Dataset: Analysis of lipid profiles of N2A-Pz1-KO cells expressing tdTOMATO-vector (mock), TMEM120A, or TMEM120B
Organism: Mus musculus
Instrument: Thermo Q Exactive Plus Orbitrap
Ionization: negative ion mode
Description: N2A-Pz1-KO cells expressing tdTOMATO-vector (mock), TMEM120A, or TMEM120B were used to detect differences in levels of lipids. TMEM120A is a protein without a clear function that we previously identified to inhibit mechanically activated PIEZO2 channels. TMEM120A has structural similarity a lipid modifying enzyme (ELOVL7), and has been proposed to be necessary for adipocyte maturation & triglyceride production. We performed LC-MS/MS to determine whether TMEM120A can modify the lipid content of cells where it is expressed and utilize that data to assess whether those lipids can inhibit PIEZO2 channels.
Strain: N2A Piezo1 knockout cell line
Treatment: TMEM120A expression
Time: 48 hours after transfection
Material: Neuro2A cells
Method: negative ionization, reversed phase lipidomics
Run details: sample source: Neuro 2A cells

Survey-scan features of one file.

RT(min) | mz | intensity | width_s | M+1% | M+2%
6.61 | 445.1867 | 2.6e6 | 12 | 26 | 5
6.77 | 447.1342 | 5.2e5 | 13 | 21 | -
6.99 | 239.0597 | 1.1e6 | 18 | 8 | -
7.05 | 211.1340 | 2.0e6 | 12 | - | -
7.21 | 239.1290 | 5.9e5 | 21 | 14 | -
7.38 | 473.2180 | 9.7e5 | 12 | 28 | 5
7.38 | 348.2754 | 4.2e5 | 12 | - | -
7.69 | 445.1995 | 9.0e5 | 11 | 25 | -
7.76 | 225.1496 | 4.5e5 | 37 | 17 | -
7.77 | 242.0823 | 5.1e5 | 32 | - | -
7.79 | 267.1435 | 8.7e5 | 15 | 16 | -
7.81 | 266.1510 | 2.7e6 | 14 | 5 | 5
7.84 | 265.1477 | 2.0e7 | 14 | - | -
7.86 | 347.1507 | 7.6e5 | 14 | 16 | -
7.91 | 297.1527 | 2.1e6 | 15 | 17 | 5
7.96 | 313.0783 | 4.3e5 | 13 | 10 | -
7.97 | 426.8765 | 1.2e6 | 24 | - | -
7.99 | 488.8944 | 1.6e6 | 23 | - | -
7.99 | 490.8914 | 1.3e6 | 23 | - | -
7.99 | 486.8974 | 8.6e5 | 23 | - | -
8.00 | 432.8675 | 8.0e5 | 24 | - | -
8.00 | 492.8884 | 5.8e5 | 23 | - | -
8.08 | 318.9044 | 4.7e5 | 23 | - | -
8.09 | 430.8705 | 1.8e6 | 24 | 11 | -
8.09 | 309.1740 | 7.2e5 | 13 | 16 | -
8.09 | 203.0325 | 4.2e5 | 20 | - | -
8.11 | 428.8735 | 2.3e6 | 23 | - | -
8.16 | 353.2000 | 5.1e5 | 11 | 20 | -
8.17 | 279.1633 | 2.6e6 | 12 | 14 | 5
8.17 | 275.1685 | 1.6e6 | 12 | 15 | 5
8.17 | 569.2724 | 5.3e5 | 27 | 31 | 7
8.23 | 233.1546 | 1.9e6 | 20 | - | -
8.23 | 257.1757 | 1.8e6 | 11 | 16 | -
8.23 | 494.2519 | 1.3e6 | 18 | 24 | -
8.24 | 311.1684 | 6.8e6 | 15 | 19 | 5
8.26 | 381.2045 | 4.8e5 | 15 | 23 | -
8.26 | 421.2262 | 4.2e5 | 12 | 31 | 6
8.31 | 277.1807 | 1.9e6 | 16 | 20 | -
8.36 | 302.2335 | 5.8e5 | 11 | 19 | -
8.42 | 323.1895 | 6.1e5 | 12 | 20 | -
8.44 | 326.1873 | 5.1e5 | 3 | - | -
8.45 | 619.2886 | 5.2e6 | 12 | 32 | 7
8.47 | 595.2883 | 6.9e5 | 18 | 29 | 7
8.49 | 568.2677 | 1.1e6 | 16 | - | -
8.49 | 544.2672 | 5.6e5 | 11 | 28 | 6
8.49 | 402.3586 | 4.2e5 | 11 | 29 | -
8.49 | 520.2675 | 5.7e5 | 12 | 29 | -
8.53 | 367.2157 | 4.6e5 | 12 | 23 | 7
8.54 | 293.1790 | 2.8e6 | 13 | 16 | 5
8.55 | 407.2201 | 6.4e5 | 16 | - | -
8.57 | 526.3144 | 7.4e6 | 11 | 27 | 5
8.58 | 325.1840 | 8.1e6 | 16 | 18 | 5
8.58 | 608.3174 | 5.4e5 | 10 | 32 | 6
8.66 | 269.2120 | 8.1e5 | 49 | 22 | -
8.68 | 295.2276 | 2.6e6 | 18 | 20 | -
8.69 | 571.2882 | 2.1e6 | 11 | 24 | 5
8.69 | 424.2466 | 4.9e5 | 11 | - | -
8.71 | 570.2833 | 8.6e5 | 14 | - | -
8.74 | 457.2356 | 6.4e5 | 14 | 27 | -
8.75 | 496.2676 | 6.3e5 | 13 | 30 | -
8.77 | 653.3008 | 1.3e6 | 11 | 33 | 8
8.77 | 546.2830 | 5.4e5 | 13 | 27 | -
8.78 | 553.3332 | 3.7e6 | 19 | - | -
8.78 | 337.2051 | 9.1e5 | 12 | - | -
8.79 | 634.3333 | 8.2e5 | 20 | 32 | -
8.81 | 498.2620 | 3.5e6 | 11 | 29 | 5
8.81 | 483.2723 | 1.1e6 | 11 | - | -
8.82 | 554.3365 | 7.4e5 | 15 | 15 | -
8.84 | 277.1806 | 5.8e5 | 13 | - | -
8.85 | 303.1997 | 8.0e5 | 13 | - | -
8.86 | 552.3298 | 1.3e7 | 20 | - | -
8.86 | 597.3038 | 1.3e7 | 12 | 30 | 6
8.86 | 621.3042 | 2.4e6 | 18 | 31 | 7
8.86 | 381.2313 | 7.1e5 | 12 | - | -
8.86 | 679.3086 | 5.5e5 | 12 | 34 | 7
8.87 | 307.1946 | 1.4e6 | 12 | 17 | 6
8.87 | 474.2622 | 1.2e6 | 17 | - | -
8.87 | 271.2277 | 6.6e5 | 16 | 22 | -
8.89 | 250.1447 | 2.8e6 | 12 | 15 | 1
8.91 | 450.2622 | 1.4e7 | 12 | 23 | 3
8.92 | 522.2831 | 5.9e6 | 13 | 26 | 4
8.92 | 340.2028 | 8.0e5 | 16 | 8 | 7
8.92 | 532.2649 | 7.8e5 | 12 | 24 | 6
8.94 | 339.1995 | 3.8e6 | 16 | - | -
8.94 | 425.2575 | 4.8e5 | 12 | - | -
8.99 | 410.2391 | 7.9e5 | 14 | - | -
9.00 | 540.3299 | 1.7e6 | 11 | 29 | 5
9.00 | 509.2879 | 3.8e6 | 12 | 27 | 4
9.02 | 409.2357 | 3.7e6 | 15 | - | -
9.03 | 217.0029 | 5.3e5 | 10 | - | -
9.11 | 626.3460 | 6.5e5 | 11 | - | -
9.12 | 578.3459 | 3.0e6 | 12 | 31 | 6
9.12 | 602.3456 | 2.1e6 | 11 | 31 | -
9.13 | 351.2207 | 1.0e6 | 12 | 18 | -
9.15 | 299.2225 | 5.9e5 | 13 | 21 | -
9.17 | 217.0029 | 4.6e5 | 4 | - | -
9.17 | 583.3247 | 4.2e5 | 12 | 32 | -
9.18 | 435.2514 | 3.3e6 | 16 | - | -
9.18 | 623.3199 | 2.3e6 | 17 | - | -
9.20 | 249.1495 | 5.6e5 | 12 | - | -
9.21 | 624.3233 | 7.3e5 | 17 | - | -
9.22 | 582.2808 | 1.4e6 | 12 | - | -
9.22 | 436.2548 | 7.9e5 | 16 | - | -
9.22 | 299.2589 | 5.7e5 | 35 | 23 | -
9.23 | 524.2775 | 9.6e6 | 11 | 30 | 5
9.23 | 558.2810 | 8.0e5 | 12 | 25 | -
9.24 | 500.2777 | 3.3e7 | 11 | 28 | 5
9.24 | 476.2779 | 1.7e7 | 12 | 25 | 4
9.24 | 395.2470 | 1.1e6 | 10 | 22 | 5
9.24 | 1001.5668 | 4.3e5 | 8 | 68 | 17
9.24 | 977.5672 | 4.3e5 | 8 | 42 | 18
9.25 | 321.2104 | 5.1e5 | 10 | 25 | 13
9.25 | 583.2842 | 4.5e5 | 12 | 27 | -
9.27 | 606.2806 | 4.3e5 | 18 | - | -
9.29 | 439.2731 | 6.6e5 | 9 | 24 | 5
9.29 | 217.0029 | 4.9e5 | 7 | - | -
9.30 | 483.2993 | 4.6e5 | 9 | - | -
9.33 | 464.2779 | 1.1e6 | 12 | 26 | -
9.37 | 628.3617 | 5.8e5 | 11 | 38 | -
9.38 | 395.2564 | 1.4e6 | 16 | 21 | -
9.39 | 636.3489 | 1.5e6 | 12 | 33 | -
9.39 | 480.3090 | 4.4e5 | 12 | 24 | -
9.40 | 555.3494 | 1.1e7 | 11 | 17 | 3
9.40 | 1049.6801 | 5.8e5 | 9 | 61 | -
9.43 | 554.3461 | 3.7e7 | 11 | - | -
9.43 | 599.3193 | 1.6e7 | 11 | 32 | 7
9.43 | 540.3299 | 8.1e5 | 11 | - | -
9.43 | 1075.6980 | 6.1e5 | 9 | 64 | 23
9.44 | 264.1603 | 1.3e6 | 19 | - | -
9.45 | 213.1859 | 1.1e6 | 13 | 14 | -
9.47 | 526.2932 | 1.0e7 | 11 | 29 | 6
9.47 | 473.2822 | 3.8e6 | 12 | 30 | 5
9.47 | 604.3611 | 1.0e6 | 16 | 35 | -
9.47 | 217.0029 | 4.5e5 | 19 | - | -
9.49 | 524.2987 | 7.2e6 | 12 | 26 | -
9.49 | 304.1982 | 6.7e5 | 12 | - | -
9.50 | 337.2381 | 1.4e6 | 12 | - | -
9.51 | 200.1736 | 3.4e6 | 10 | 12 | 2
9.51 | 281.1732 | 1.5e6 | 10 | 17 | -
9.51 | 305.1946 | 1.4e6 | 13 | 15 | -
9.53 | 452.2779 | 4.1e6 | 12 | 24 | 4
9.54 | 261.1876 | 7.6e5 | 11 | - | -
9.55 | 297.2432 | 1.5e6 | 26 | - | -
9.55 | 973.6296 | 4.6e5 | 6 | 47 | 16
9.57 | 625.3354 | 1.0e6 | 14 | 32 | 10
9.58 | 502.2932 | 1.3e7 | 19 | 27 | 5
9.58 | 511.3035 | 1.2e6 | 11 | 30 | 6
9.58 | 333.2199 | 1.1e6 | 13 | 20 | 37
9.61 | 587.4050 | 3.2e6 | 11 | 28 | -
9.61 | 566.3460 | 9.0e5 | 13 | - | -
9.61 | 269.2120 | 6.7e5 | 12 | 18 | -
9.61 | 1023.6441 | 4.4e5 | 13 | 53 | 18
9.62 | 489.2770 | 4.4e5 | 11 | 33 | -
9.64 | 580.3615 | 4.6e7 | 12 | 31 | 6
9.64 | 662.3643 | 1.8e6 | 12 | 35 | -
9.64 | 1101.7131 | 8.8e5 | 8 | 64 | 23
9.65 | 506.3246 | 4.6e5 | 13 | 30 | -
9.70 | 490.2932 | 5.1e5 | 12 | 25 | 6
9.70 | 550.3142 | 5.1e5 | 15 | - | -
9.73 | 485.3370 | 1.1e6 | 11 | 26 | 4
9.75 | 957.5986 | 1.4e6 | 8 | 56 | 14
9.76 | 478.2935 | 7.5e7 | 12 | 25 | 4
9.76 | 999.6446 | 1.4e6 | 9 | 61 | 22
9.76 | 585.3401 | 7.6e5 | 10 | - | -
9.77 | 560.2966 | 2.3e6 | 15 | 29 | 6
9.79 | 437.2671 | 2.0e6 | 15 | 25 | 4
9.79 | 227.0538 | 4.6e5 | 5 | - | -
9.81 | 959.6505 | 4.9e5 | 9 | - | -
9.83 | 552.3086 | 5.2e5 | 11 | 30 | -
9.83 | 540.3663 | 1.1e7 | 11 | 29 | 5
9.86 | 568.3616 | 4.4e5 | 11 | 30 | -
9.86 | 642.2996 | 4.1e5 | 18 | - | -
9.88 | 622.3699 | 5.3e5 | 14 | 34 | -
9.89 | 614.4037 | 1.6e6 | 12 | 35 | 7
9.89 | 436.2831 | 4.9e5 | 12 | - | -
9.92 | 528.3089 | 4.7e6 | 12 | 30 | 6
9.92 | 387.2749 | 4.9e5 | 15 | - | -
9.93 | 225.1859 | 6.4e5 | 17 | - | -
9.97 | 438.2987 | 3.3e6 | 11 | 23 | 3
9.97 | 211.1339 | 6.8e5 | 12 | - | -
9.99 | 606.3770 | 8.6e5 | 16 | 39 | 7
10.03 | 566.3825 | 3.9e6 | 12 | 30 | 5
10.05 | 227.2016 | 5.2e5 | 19 | - | -
10.07 | 640.4192 | 4.5e5 | 13 | 34 | -
10.13 | 504.3091 | 7.8e6 | 13 | 28 | 4
10.13 | 463.3274 | 9.2e5 | 15 | 28 | -
10.13 | 586.3122 | 5.1e5 | 13 | 35 | -
10.17 | 464.3144 | 9.2e5 | 12 | 23 | -
10.17 | 423.2879 | 7.5e5 | 15 | 23 | -
10.17 | 492.3093 | 4.2e5 | 13 | 26 | 5
10.18 | 695.3129 | 2.8e6 | 11 | 39 | 9
10.18 | 299.2015 | 5.7e5 | 11 | - | -
10.22 | 437.2907 | 9.1e5 | 11 | - | -
10.22 | 251.2016 | 6.9e5 | 13 | - | -
10.24 | 239.2016 | 1.0e6 | 15 | 16 | -
10.26 | 241.2173 | 2.0e6 | 12 | 17 | 1
10.31 | 582.3773 | 1.5e7 | 12 | 31 | 6
10.31 | 664.3801 | 1.1e6 | 12 | 36 | 8
10.42 | 562.3125 | 5.5e5 | 12 | 33 | 6
10.43 | 480.3092 | 9.0e6 | 11 | 26 | 4
10.43 | 217.0347 | 4.8e5 | 32 | - | -
10.44 | 530.3246 | 1.3e6 | 11 | 33 | 5
10.44 | 218.0311 | 9.0e5 | 71 | - | -
10.44 | 754.4899 | 6.7e5 | 11 | 43 | 11
10.45 | 608.3926 | 4.5e6 | 12 | 35 | 7
10.47 | 309.2045 | 7.3e5 | 11 | 18 | -
10.48 | 289.2190 | 4.4e5 | 10 | 17 | 17
10.49 | 227.2016 | 2.0e7 | 10 | 15 | -
10.49 | 333.2259 | 6.0e5 | 11 | 19 | -
10.51 | 217.0347 | 4.2e5 | 12 | - | -
10.52 | 463.3274 | 1.0e6 | 12 | - | -
10.55 | 277.2171 | 1.2e7 | 11 | - | -
10.55 | 301.2171 | 3.3e6 | 11 | 23 | 2
10.55 | 383.2416 | 5.3e5 | 11 | 22 | -
10.56 | 359.2201 | 4.3e5 | 12 | 26 | -
10.58 | 389.2906 | 3.1e6 | 11 | 23 | 3
10.58 | 278.2204 | 2.3e6 | 11 | 11 | -
10.59 | 506.3248 | 1.1e7 | 15 | 29 | -
10.62 | 508.3310 | 4.6e5 | 16 | - | -
10.64 | 588.3279 | 8.3e5 | 16 | 30 | 7
10.71 | 217.0347 | 4.7e5 | 3 | - | -
10.72 | 568.3981 | 4.8e6 | 11 | 32 | 6
10.74 | 650.4011 | 4.2e5 | 11 | 35 | -
10.76 | 642.4349 | 4.9e5 | 11 | 38 | -
10.76 | 422.3502 | 4.7e5 | 10 | - | -
10.79 | 415.3063 | 3.2e6 | 11 | 26 | 3
10.79 | 307.2277 | 3.2e6 | 11 | 20 | -
10.79 | 299.2590 | 4.5e5 | 10 | 17 | -
10.79 | 253.2172 | 4.1e7 | 13 | 17 | 1
10.79 | 358.2451 | 9.4e5 | 12 | 18 | 36
10.80 | 335.2202 | 1.6e6 | 14 | 21 | 2
10.80 | 315.2345 | 9.0e5 | 13 | 16 | 18
10.80 | 417.2232 | 4.5e5 | 14 | 26 | -
10.81 | 464.3144 | 4.5e5 | 9 | 22 | 90
10.82 | 449.3481 | 5.3e6 | 11 | 28 | 4
10.82 | 359.2415 | 1.7e6 | 13 | - | -
10.84 | 465.3042 | 1.4e6 | 11 | 29 | -
10.85 | 466.3300 | 2.6e6 | 11 | 26 | 4
10.86 | 532.3402 | 1.6e6 | 12 | 30 | -
10.91 | 203.0326 | 4.8e5 | 76 | 12 | -
10.98 | 241.2173 | 6.5e6 | 11 | 18 | 1
10.99 | 433.2572 | 1.1e6 | 9 | - | -
10.99 | 475.3636 | 1.1e6 | 12 | 29 | -
11.00 | 432.2608 | 5.4e5 | 10 | 26 | -
11.01 | 409.2358 | 7.1e5 | 10 | - | -
11.01 | 782.5207 | 4.2e5 | 10 | - | -
11.03 | 327.2327 | 1.4e7 | 10 | 22 | 3
11.03 | 385.2358 | 1.8e6 | 11 | - | -
11.03 | 491.3585 | 7.3e5 | 12 | - | -
11.03 | 525.2416 | 4.5e5 | 16 | - | -
11.04 | 343.2457 | 6.6e5 | 11 | - | -
11.04 | 607.4724 | 6.3e5 | 8 | 49 | -
11.04 | 303.2327 | 4.8e7 | 11 | 22 | -
11.05 | 279.2328 | 1.7e8 | 11 | 20 | 2
11.05 | 408.2608 | 1.7e6 | 11 | 22 | 45
11.06 | 361.2357 | 5.9e6 | 12 | 21 | -
11.06 | 409.2572 | 3.1e6 | 11 | 24 | -
11.06 | 384.2608 | 2.7e6 | 12 | 23 | 42
11.06 | 559.4730 | 2.5e6 | 8 | - | -
11.06 | 583.4727 | 8.8e5 | 8 | 46 | 11
11.06 | 340.2536 | 6.8e5 | 11 | 21 | 81
11.06 | 386.2390 | 5.9e5 | 10 | 11 | -
11.06 | 605.4544 | 5.9e5 | 9 | 48 | -
11.06 | 663.4576 | 4.8e5 | 10 | - | -
11.07 | 305.2394 | 1.2e6 | 11 | - | -
11.08 | 385.2572 | 5.9e6 | 12 | - | -
11.08 | 341.2501 | 2.7e6 | 12 | 20 | 2
11.08 | 443.2388 | 1.1e6 | 15 | 29 | -
11.09 | 560.4763 | 1.0e6 | 8 | 22 | -
11.09 | 581.4546 | 8.5e5 | 9 | - | -
11.11 | 375.2205 | 1.3e6 | 13 | - | -
11.12 | 291.2327 | 5.0e5 | 10 | - | -
11.17 | 610.4090 | 5.3e5 | 11 | 36 | 8
11.18 | 223.0200 | 4.3e5 | 80 | 12 | -
11.19 | 267.2328 | 3.5e6 | 13 | 20 | -
11.26 | 329.2484 | 9.5e6 | 12 | 24 | 3
11.26 | 305.0229 | 5.6e5 | 13 | - | -
11.28 | 411.2514 | 5.8e5 | 10 | - | -
11.30 | 203.0325 | 6.1e5 | 11 | - | -
11.31 | 435.2729 | 6.3e5 | 9 | - | -
11.34 | 481.3319 | 4.7e5 | 8 | 34 | -
11.35 | 257.2388 | 4.3e6 | 4 | - | -
11.35 | 361.2571 | 4.1e6 | 15 | - | -
11.35 | 283.2639 | 2.5e6 | 12 | 18 | -
11.36 | 360.2607 | 2.1e6 | 15 | 17 | -
11.38 | 262.0376 | 1.1e6 | 10 | - | -
11.38 | 431.2604 | 5.6e5 | 8 | - | -
11.38 | 316.2572 | 4.9e5 | 4 | - | -
11.39 | 337.2357 | 2.3e7 | 12 | - | -
11.39 | 491.3585 | 8.2e5 | 12 | - | -
11.39 | 395.2275 | 4.2e5 | 6 | - | -
11.40 | 316.2536 | 2.7e6 | 13 | 20 | 81
11.40 | 389.2492 | 1.1e6 | 7 | 20 | -
11.40 | 388.2528 | 9.5e5 | 7 | - | -
11.40 | 420.2421 | 7.6e5 | 12 | - | -
11.41 | 255.2329 | 6.9e8 | 11 | 17 | 1
11.41 | 317.2501 | 1.1e7 | 13 | 19 | 9
11.41 | 351.2204 | 3.8e6 | 12 | 16 | -
11.41 | 218.0309 | 2.5e6 | 6 | - | -
11.41 | 219.0274 | 1.8e6 | 9 | - | -
11.41 | 291.2094 | 1.0e6 | 8 | 28 | 37
11.41 | 616.4615 | 7.9e5 | 10 | 24 | -
11.41 | 430.2642 | 6.8e5 | 8 | - | -
11.41 | 261.0409 | 6.0e5 | 11 | - | -
11.42 | 511.4726 | 2.0e7 | 9 | 35 | 7
11.42 | 433.2561 | 4.8e5 | 8 | - | -
11.42 | 221.0230 | 4.3e5 | 11 | - | -
11.43 | 533.4544 | 3.7e6 | 11 | 39 | -
11.43 | 534.3558 | 3.0e6 | 12 | 35 | -
11.43 | 218.0316 | 2.0e6 | 3 | - | -
11.43 | 301.2382 | 7.0e5 | 10 | - | -
11.43 | 263.0341 | 6.8e5 | 10 | - | -
11.43 | 616.3595 | 5.4e5 | 9 | - | -
11.43 | 255.2789 | 4.2e5 | 10 | - | -
11.44 | 217.0346 | 1.1e6 | 9 | - | -
11.44 | 839.4959 | 6.7e5 | 9 | 56 | -
11.44 | 258.2426 | 4.2e5 | 13 | - | -
11.45 | 315.2537 | 3.8e6 | 11 | - | -
11.45 | 615.4580 | 1.7e6 | 12 | - | -
11.45 | 362.2604 | 7.7e5 | 15 | - | -
11.45 | 255.3606 | 7.7e5 | 10 | - | -
11.45 | 501.2417 | 7.2e5 | 13 | - | -
11.46 | 338.2390 | 4.6e6 | 13 | 9 | -
11.46 | 417.3218 | 3.4e6 | 10 | 29 | -
11.46 | 419.2387 | 3.1e6 | 13 | - | -
11.46 | 613.5410 | 9.4e5 | 9 | 49 | -
11.46 | 697.4621 | 5.9e5 | 12 | - | -
11.46 | 220.0267 | 5.7e5 | 9 | - | -
11.46 | 353.2096 | 5.5e5 | 12 | - | -
11.52 | 365.2362 | 5.7e5 | 13 | - | -
11.54 | 293.2484 | 1.0e6 | 13 | - | -
11.55 | 305.2483 | 1.8e7 | 12 | 23 | 2
11.56 | 537.4881 | 5.2e6 | 7 | 40 | 9
11.56 | 559.4704 | 1.6e6 | 7 | 38 | -
11.56 | 415.3538 | 8.9e5 | 11 | - | -
11.56 | 560.3719 | 5.6e5 | 10 | 38 | -
11.57 | 288.2921 | 6.0e6 | 12 | 22 | 3
11.58 | 641.4734 | 7.2e5 | 7 | 43 | -
11.58 | 287.2855 | 5.1e5 | 9 | - | -
11.59 | 587.5039 | 6.9e5 | 9 | - | -
11.59 | 446.2577 | 5.4e5 | 13 | - | -
11.59 | 379.2252 | 4.3e5 | 9 | - | -
11.60 | 341.2694 | 9.8e5 | 11 | - | -
11.60 | 297.2794 | 7.5e5 | 12 | - | -
11.60 | 443.3375 | 6.2e5 | 13 | 35 | -
11.60 | 281.1000 | 5.8e5 | 10 | - | -
11.61 | 387.2514 | 9.8e5 | 12 | - | -
11.62 | 377.2361 | 3.5e6 | 13 | 17 | 5
11.62 | 342.2692 | 2.0e6 | 12 | - | -
11.62 | 317.2249 | 1.1e6 | 10 | 25 | 39
11.62 | 411.2728 | 5.5e5 | 13 | - | -
11.62 | 351.1859 | 4.2e5 | 11 | - | -
11.62 | 281.2484 | 3.5e8 | 12 | 20 | 2
11.62 | 563.5042 | 8.7e6 | 9 | 41 | 8
11.62 | 343.2657 | 7.9e6 | 13 | 20 | 14
11.62 | 585.4859 | 2.5e6 | 10 | 44 | 9
11.62 | 388.2761 | 1.3e6 | 15 | - | -
11.63 | 363.2513 | 1.6e7 | 12 | 22 | 4
11.63 | 421.2430 | 4.1e5 | 12 | - | -
11.64 | 445.2544 | 2.0e6 | 15 | - | -
11.64 | 355.2638 | 6.5e5 | 10 | - | -
11.64 | 834.3043 | 5.3e5 | 15 | - | -
11.64 | 327.2538 | 5.2e5 | 12 | - | -
11.64 | 391.2518 | 4.7e5 | 12 | - | -
11.65 | 667.4887 | 1.1e6 | 11 | 57 | -
11.66 | 387.2728 | 5.8e6 | 15 | - | -
11.66 | 478.3826 | 1.3e6 | 11 | - | -
11.66 | 527.2572 | 5.4e5 | 17 | - | -
11.67 | 386.2764 | 3.0e6 | 15 | 19 | -
11.67 | 699.6153 | 7.3e5 | 6 | 44 | 14
11.70 | 477.3793 | 4.4e6 | 11 | - | -
11.71 | 331.2640 | 7.1e6 | 10 | 23 | 3
11.71 | 413.2670 | 4.5e5 | 11 | - | -
11.72 | 203.0325 | 7.9e5 | 15 | - | -
11.73 | 608.3926 | 9.0e5 | 13 | 40 | -
11.75 | 223.0199 | 6.4e5 | 14 | - | -
11.81 | 794.5207 | 1.4e6 | 11 | 51 | -
11.81 | 319.2640 | 4.4e5 | 9 | - | -
11.84 | 269.2485 | 9.0e6 | 11 | 19 | 1
11.87 | 351.2514 | 5.8e5 | 11 | - | -
11.92 | 706.9006 | 4.8e5 | 8 | 84 | -
11.94 | 307.2641 | 1.6e7 | 12 | 22 | 2
11.94 | 369.2816 | 4.2e5 | 11 | 25 | 22
11.95 | 389.2671 | 1.1e6 | 11 | 26 | 3
11.95 | 412.2922 | 4.5e5 | 11 | 22 | -
11.96 | 413.2886 | 9.3e5 | 11 | - | -
11.96 | 820.5361 | 6.0e5 | 11 | 46 | 13
12.00 | 295.2641 | 3.2e6 | 11 | 21 | -
12.00 | 1151.7079 | 1.2e6 | 11 | 68 | 26
12.03 | 305.0230 | 7.1e5 | 24 | - | -
12.03 | 357.2798 | 4.4e5 | 11 | 24 | -
12.07 | 203.0326 | 1.1e6 | 27 | 11 | -
12.11 | 223.0200 | 8.3e5 | 24 | - | -
12.14 | 538.4107 | 5.6e5 | 8 | - | -
12.14 | 633.4371 | 4.1e5 | 5 | - | -
12.15 | 311.2953 | 5.6e5 | 13 | - | -
12.17 | 389.2885 | 4.7e6 | 21 | - | -
12.17 | 388.2920 | 2.2e6 | 21 | - | -
12.17 | 562.3877 | 4.8e5 | 7 | 29 | -
12.18 | 427.2828 | 5.0e5 | 19 | - | -
